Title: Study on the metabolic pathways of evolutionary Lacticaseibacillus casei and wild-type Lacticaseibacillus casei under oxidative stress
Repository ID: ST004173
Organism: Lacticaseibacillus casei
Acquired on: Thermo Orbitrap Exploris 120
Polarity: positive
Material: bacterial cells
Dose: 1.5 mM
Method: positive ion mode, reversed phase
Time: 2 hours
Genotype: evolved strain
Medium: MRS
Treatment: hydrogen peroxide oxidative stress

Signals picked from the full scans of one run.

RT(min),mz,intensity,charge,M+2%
5.87,740.5527,2.7e6,1,-
5.87,528.4107,2.9e6,1,-
5.89,484.3845,3.9e6,1,-
5.90,440.3582,3.2e6,1,-
5.90,916.6572,2.6e6,1,-
5.90,445.3136,2.3e6,1,-
5.91,284.2948,2.8e6,1,-
5.91,396.3321,2.5e6,1,-
5.91,401.2875,2.3e6,1,-
5.91,696.5261,2.5e6,1,-
5.94,872.6309,3.8e6,1,15
5.95,877.5869,1.9e6,1,-
5.96,297.2424,5.3e6,1,-
5.96,279.2319,5.0e6,1,-
5.97,652.4999,2.1e6,1,-
5.98,828.6047,5.1e6,1,-
6.00,833.5606,2.4e6,1,15
6.00,608.4735,2.1e6,1,-
6.02,209.0695,5.0e6,2,-
6.02,229.5828,2.8e6,2,-
6.02,327.6321,2.2e6,2,-
6.03,789.5343,3.1e6,-,-
6.04,784.5786,5.7e6,1,13
6.04,564.4471,2.1e6,1,-
6.04,569.4025,2.0e6,1,-
6.06,525.3764,2.8e6,1,-
6.07,520.4210,2.3e6,1,-
6.07,481.3501,2.2e6,-,-
6.08,740.5525,4.8e6,1,12
6.09,745.5080,2.4e6,1,-
6.10,272.2583,3.9e6,1,-
6.12,228.2321,2.4e6,-,-
6.12,701.4814,2.0e6,1,-
6.13,696.5260,4.0e6,1,10
6.14,265.2525,1.3e7,1,-
6.14,226.1589,4.8e6,1,-
6.14,247.2420,2.1e6,-,-
6.15,324.2898,3.1e6,1,-
6.15,536.1655,3.1e6,-,-
6.17,652.4998,2.7e6,1,-
6.23,914.0907,3.3e6,-,-
6.23,935.6010,2.3e6,2,-
6.24,938.0786,1.9e6,2,-
6.25,299.2579,5.1e6,-,-
6.25,894.0525,3.8e6,-,-
6.25,873.0434,2.5e6,1,-
6.27,892.0775,5.1e6,-,-
6.27,870.5667,3.4e6,-,-
6.27,913.5884,3.3e6,1,-
6.27,828.0137,6.5e6,-,-
6.27,894.5549,3.5e6,2,-
6.27,892.5792,2.6e6,1,-
6.28,872.0397,4.7e6,2,-
6.28,916.0657,2.4e6,2,-
6.28,786.5016,2.1e6,-,-
6.29,850.0267,6.4e6,1,10
6.30,825.5364,9.0e6,2,-
6.30,869.5625,6.9e6,2,-
6.30,828.5154,5.8e6,-,-
6.31,803.5230,1.0e7,2,-
6.31,847.5491,8.3e6,2,-
6.31,806.0006,8.0e6,2,-
6.31,850.5286,5.6e6,-,-
6.31,485.2890,4.6e6,1,-
6.31,502.3160,4.6e6,1,-
6.31,530.3473,4.1e6,1,-
6.31,805.0307,2.3e6,-,-
6.31,817.0238,2.1e6,-,-
6.31,891.5752,4.6e6,-,-
6.32,804.5272,4.9e6,-,-
6.32,829.0176,3.7e6,-,-
6.33,781.5099,1.0e7,2,-
6.33,742.4740,2.3e6,-,-
6.33,783.0174,2.2e6,-,-
6.33,783.9876,7.3e6,1,-
6.33,817.5268,2.2e6,1,-
6.34,281.2473,3.6e6,1,-
6.34,773.4998,2.1e6,1,-
6.34,795.5137,1.9e6,-,-
6.35,299.2578,6.6e6,1,-
6.36,764.4869,2.0e6,-,-
6.36,728.9711,2.1e6,2,-
6.36,761.9747,8.0e6,2,-
6.36,284.2946,5.4e6,1,-
6.36,718.4501,4.3e6,-,-
6.36,750.9845,2.2e6,2,-
6.37,759.4970,9.6e6,2,-
6.37,737.4841,8.7e6,2,-
6.37,784.4895,6.5e6,-,-
6.37,715.9728,5.8e6,-,-
6.37,740.4636,5.7e6,1,-
6.37,762.9786,3.5e6,1,-
6.37,795.0103,2.2e6,-,-
6.37,786.4605,2.0e6,2,-
6.37,876.5704,1.9e6,2,-
6.37,782.5140,4.7e6,1,-
6.38,717.9486,5.6e6,-,-
6.39,835.0217,2.5e6,2,-
6.40,715.4709,7.1e6,-,-
6.40,739.9618,6.6e6,1,-
6.40,696.4375,3.3e6,-,-
6.40,718.9527,2.6e6,-,-
6.40,772.9974,2.2e6,-,-
6.40,693.4572,5.3e6,2,-
6.40,833.0461,2.6e6,-,-
6.40,854.5572,2.4e6,2,-
6.40,649.4304,2.1e6,-,-
6.41,336.3259,3.0e6,1,-
6.41,674.4230,2.3e6,-,-
6.42,811.0330,3.3e6,-,-
6.42,695.9357,4.6e6,-,-
6.42,738.4880,4.1e6,1,-
6.43,671.4450,3.6e6,-,-
6.43,688.5211,2.9e6,1,-
6.43,857.0346,2.1e6,-,-
6.43,832.5444,3.3e6,1,-
6.43,673.9224,2.9e6,-,-
6.44,644.4946,4.9e6,1,-
6.44,766.5047,3.7e6,2,-
6.44,744.4921,3.7e6,2,-
6.44,716.4752,3.5e6,-,-
6.44,790.9957,3.3e6,2,-
6.44,768.9825,3.2e6,1,-
6.44,671.9465,2.8e6,-,-
6.44,813.0085,2.5e6,2,-
6.44,694.4617,2.3e6,2,-
6.45,788.5175,3.8e6,2,-
6.45,810.5312,4.0e6,1,-
6.45,457.2865,2.4e6,1,-
6.46,600.4682,9.3e6,1,-
6.46,605.4247,4.2e6,1,-
6.47,724.9566,2.4e6,-,-
6.47,747.4715,2.2e6,2,-
6.48,722.4790,3.6e6,-,-
6.48,556.4417,8.8e6,1,6
6.48,561.3972,3.8e6,1,-
6.48,702.9435,1.9e6,-,-
6.49,746.9697,2.5e6,1,-
6.49,769.4839,2.3e6,1,-
6.50,512.4155,1.1e7,1,6
6.50,517.3710,4.5e6,1,-
6.51,468.3893,9.5e6,1,5
6.51,73.7173,2.3e6,-,-
6.51,473.3447,5.2e6,1,-
6.51,342.2277,2.3e6,1,-
6.51,496.4205,2.2e6,1,-
6.51,299.2579,1.2e7,1,-
6.52,424.3631,7.1e6,1,-
6.52,429.3185,6.3e6,1,-
6.52,452.3944,1.9e6,1,-
6.52,722.9807,2.5e6,-,-
6.53,380.3369,5.7e6,1,-
6.53,385.2924,4.6e6,1,-
6.53,363.3104,2.8e6,1,-
6.53,341.2661,2.7e6,1,-
6.53,336.3108,2.5e6,1,-
6.53,700.4657,2.5e6,-,-
6.53,319.2841,2.4e6,1,-
6.53,408.3681,2.2e6,1,-
6.54,700.9676,1.9e6,-,-
6.60,642.4427,2.7e6,-,-
6.61,622.9068,2.5e6,-,-
6.61,908.5946,2.0e6,1,29
6.62,620.4291,4.1e6,1,-
6.62,915.0986,2.6e6,1,-
6.62,864.5699,2.1e6,-,-
6.63,623.4085,2.1e6,-,-
6.63,820.5453,1.9e6,1,-
6.64,892.5834,3.1e6,2,-
6.64,754.5673,2.0e6,1,-
6.64,848.5571,4.6e6,-,-
6.64,873.0475,3.2e6,-,-
6.64,620.9308,3.0e6,2,-
6.64,914.5958,2.3e6,-,-
6.65,895.0606,2.0e6,2,-
6.65,380.3157,3.3e6,1,-
6.66,73.0648,3.7e6,-,-
6.66,873.5510,3.4e6,1,-
6.66,598.4160,6.0e6,2,-
6.66,870.5695,4.0e6,1,-
6.66,600.8934,3.8e6,2,-
6.67,851.5361,2.9e6,2,-
6.67,614.4837,2.1e6,-,-
6.68,826.5435,5.1e6,-,-
6.68,871.0723,3.5e6,2,-
6.68,917.5771,2.5e6,-,-
6.68,849.5607,2.3e6,-,-
6.68,829.0218,3.5e6,2,-
6.68,868.5998,2.5e6,-,-
6.69,570.4574,2.9e6,1,-
6.69,642.9044,2.0e6,-,-
6.69,912.6258,2.0e6,-,-
6.70,576.4023,6.9e6,2,-
6.70,518.3756,3.8e6,1,-
6.70,849.0593,3.8e6,1,-
6.70,851.0347,3.4e6,-,-
6.71,473.3177,6.5e6,1,9
6.71,578.8804,5.0e6,2,-
6.72,785.4987,4.6e6,-,-
6.72,827.0463,4.5e6,2,-
6.72,780.5472,3.5e6,-,-
6.72,807.0086,3.7e6,2,-
6.72,804.5310,5.4e6,2,-
6.72,824.5733,3.2e6,1,-
6.72,736.5179,3.0e6,-,-
6.73,88.0757,8.0e6,-,-
6.73,782.5176,4.8e6,2,-
6.73,784.9956,3.5e6,1,-
6.73,763.4832,2.3e6,2,-
6.74,556.8674,5.3e6,-,-
6.74,760.5048,4.7e6,-,-
6.74,554.8914,4.3e6,1,-
6.75,762.9827,3.5e6,1,-
6.75,783.5218,2.3e6,-,-
6.76,761.0071,3.9e6,-,-
6.76,620.4293,2.2e6,2,-
6.77,740.9698,3.1e6,2,-
6.78,535.3550,3.1e6,-,-
6.78,718.9566,2.1e6,-,-
6.78,531.3872,1.9e6,-,-
6.78,598.4160,3.3e6,2,-
6.78,526.4312,3.3e6,-,-
6.78,716.4789,3.2e6,2,-
6.78,684.4527,2.9e6,2,-
6.78,692.4937,2.9e6,-,-
6.78,697.4477,2.4e6,1,26
6.79,738.4921,3.4e6,2,-
6.79,428.3159,2.9e6,1,-
6.80,662.4402,4.8e6,2,-
6.80,482.4049,3.0e6,1,-
6.80,600.4327,2.7e6,2,-
6.80,438.3787,2.4e6,-,-
6.80,694.4656,2.1e6,2,-
6.80,664.9176,2.8e6,2,-
6.80,443.3341,2.5e6,1,-
6.80,648.4672,2.1e6,1,-
6.81,640.4267,6.7e6,2,-
6.82,642.9046,4.3e6,2,-
6.83,620.8913,7.7e6,2,-
6.83,618.4136,1.3e7,2,-
6.84,394.3314,8.3e6,1,-
6.84,578.4185,3.7e6,2,-
6.84,601.3557,2.4e6,2,-
6.84,580.8962,2.2e6,2,-
6.84,587.8870,2.0e6,2,-
6.85,598.8781,1.2e7,2,-
6.85,512.8412,4.9e6,-,-
6.86,579.3425,4.0e6,2,-
6.86,565.8736,2.6e6,2,-
6.87,576.8648,1.5e7,2,-
6.87,101.0709,1.2e7,-,-
6.87,642.4430,3.1e6,2,-
6.88,464.3579,7.2e6,1,-
6.88,469.3133,6.9e6,1,-
6.88,620.4294,4.8e6,2,-
6.88,557.3295,4.8e6,2,-
6.88,543.8605,3.5e6,2,-
6.89,622.9068,3.3e6,2,-
6.89,556.4052,5.1e6,2,-
6.89,535.3163,4.9e6,2,-
6.90,558.8831,3.4e6,2,-
6.90,513.3411,3.2e6,-,-
6.90,521.8475,3.0e6,2,-
6.91,124.0869,9.4e6,-,-
6.91,598.4160,8.5e6,2,-
6.91,510.8255,8.2e6,2,-
6.91,600.8935,4.8e6,2,-
6.92,508.3477,4.7e6,2,-
6.92,513.3031,4.2e6,2,-
6.92,998.6619,6.1e6,1,-
6.92,491.3220,2.4e6,2,-
6.92,499.8344,2.3e6,2,-
6.93,576.4026,9.4e6,2,-
6.93,581.3582,2.0e6,2,-
6.93,578.8803,6.3e6,2,-
6.93,534.3923,4.0e6,2,-
6.93,706.4958,2.5e6,1,-
6.94,763.5176,4.8e6,-,-
6.94,723.4858,3.5e6,-,-
6.94,618.4514,3.3e6,1,-
6.94,73.7173,2.8e6,-,-
6.94,337.2736,2.6e6,-,-
6.94,982.6688,2.2e6,1,-
6.94,617.5137,9.1e6,1,-
6.94,682.6342,6.1e6,-,-
6.94,689.6119,3.5e6,1,-
6.94,618.4871,2.9e6,-,-
6.94,536.8700,2.8e6,2,-
6.94,75.6092,2.2e6,-,-
6.94,78.7238,2.1e6,-,-
6.94,575.5031,2.1e6,-,-
6.94,331.2840,1.9e6,-,-
6.94,545.8762,2.8e6,2,-
6.95,693.5637,1.5e7,1,-
6.95,554.3896,1.3e7,2,-
6.95,556.8672,9.1e6,2,-
6.95,938.6426,3.8e6,1,21
6.95,764.5202,3.1e6,-,-
6.95,602.4564,2.9e6,-,-
6.95,73.7173,2.6e6,-,-
6.95,893.5832,2.1e6,-,-
6.95,431.3519,2.1e6,-,-
6.96,688.6085,7.9e6,-,-
6.96,313.2736,3.7e6,-,-
6.96,726.4624,3.3e6,-,-
6.96,683.6376,3.0e6,1,-
6.96,656.6186,2.5e6,1,-
6.96,256.2633,2.1e6,-,-
6.96,849.5572,2.8e6,-,-
6.97,894.6179,3.9e6,1,19
6.97,512.3792,2.9e6,2,-
6.97,526.3410,2.0e6,2,-
6.97,534.8543,1.1e7,2,-
6.97,523.8632,3.3e6,2,-
6.97,537.3326,2.7e6,2,-
6.97,515.3557,2.6e6,2,-
6.98,510.3633,7.8e6,2,-
6.99,514.8568,2.7e6,1,-
6.99,512.8412,8.9e6,2,-
6.99,850.5919,4.0e6,-,-
6.99,501.8500,2.7e6,2,-
6.99,515.3192,2.6e6,2,-
6.99,805.5306,2.0e6,-,-
7.00,302.1964,4.5e6,1,-
7.00,246.1338,3.4e6,-,-
7.00,806.5662,2.6e6,1,-
7.01,780.5375,2.5e6,1,-
7.02,963.6226,1.1e7,1,17
7.02,479.8370,2.3e6,1,-
7.02,471.3240,2.0e6,2,-
7.02,734.5047,9.9e6,1,13
7.02,493.3059,3.4e6,2,-
7.02,695.4340,8.4e6,1,-
7.02,490.8279,8.0e6,2,-
7.03,124.0868,8.5e6,-,-
7.03,690.4785,4.6e6,1,-
7.03,760.5206,2.4e6,-,-
7.03,967.6534,2.1e6,1,-
7.04,110.0199,7.1e6,-,-
7.04,270.2789,4.9e6,1,-
7.04,962.6983,4.7e6,1,22
7.04,651.4080,3.2e6,1,13
7.04,471.2925,3.0e6,2,-
7.04,492.8435,2.5e6,-,-
7.07,716.4909,2.9e6,1,-
7.07,853.5879,2.9e6,1,-
7.07,898.6473,2.3e6,1,22
7.07,96.7354,2.2e6,-,-
7.07,600.5064,1.9e6,-,-
7.07,89.5067,5.1e6,-,-
7.07,601.5187,2.8e6,1,-
7.07,91.8435,2.3e6,-,-
7.08,336.2895,8.8e6,1,-
7.08,562.4308,4.4e6,-,-
7.09,518.4047,4.3e6,-,-
7.09,809.5617,3.3e6,-,-
7.09,91.8436,3.0e6,-,-
7.09,854.6230,2.9e6,1,15
7.09,918.6717,7.9e6,1,16
7.09,923.6275,3.9e6,-,-
7.09,474.3786,2.9e6,-,-
7.09,86.9516,2.1e6,-,-
7.09,672.4681,5.5e6,1,10
7.09,677.4235,2.4e6,1,-
7.10,124.0868,9.4e6,-,-
7.11,765.5350,3.6e6,1,-
7.11,86.9517,3.4e6,-,-
7.11,633.3972,5.1e6,1,11
7.11,810.5970,3.4e6,1,14
7.11,82.0598,2.1e6,-,-
7.12,628.4418,7.7e6,1,9
7.12,146.9803,2.1e6,-,-
7.13,144.9821,4.6e6,-,-
7.13,82.0599,3.2e6,-,-
7.13,766.5703,2.8e6,1,18
7.14,874.6457,9.3e6,1,16
7.14,599.5032,4.1e6,-,-
7.14,721.5092,3.9e6,1,-
7.14,619.5276,3.0e6,-,-
7.14,924.6270,2.8e6,1,-
7.14,584.4153,1.1e7,1,7
7.14,879.6012,5.3e6,-,-
7.15,589.3709,1.1e7,1,8
7.15,540.3892,1.3e7,1,6
7.15,77.1680,2.5e6,-,-
7.16,496.3631,1.1e7,1,6
7.16,452.3370,4.1e6,1,-
7.16,677.4830,3.2e6,1,-
7.16,722.5438,2.3e6,1,-
7.16,247.1664,3.5e6,-,-
7.16,541.8622,2.1e6,2,-
7.16,101.0709,1.3e7,-,-
7.16,457.2923,9.3e6,1,6
7.17,880.6014,4.3e6,1,14
7.17,87.0553,3.2e6,-,-
7.18,633.4553,2.4e6,1,-
7.18,519.8490,2.5e6,1,-
7.19,610.1841,4.3e6,1,40
7.19,686.4388,1.3e7,1,-
7.19,835.5752,6.7e6,-,-
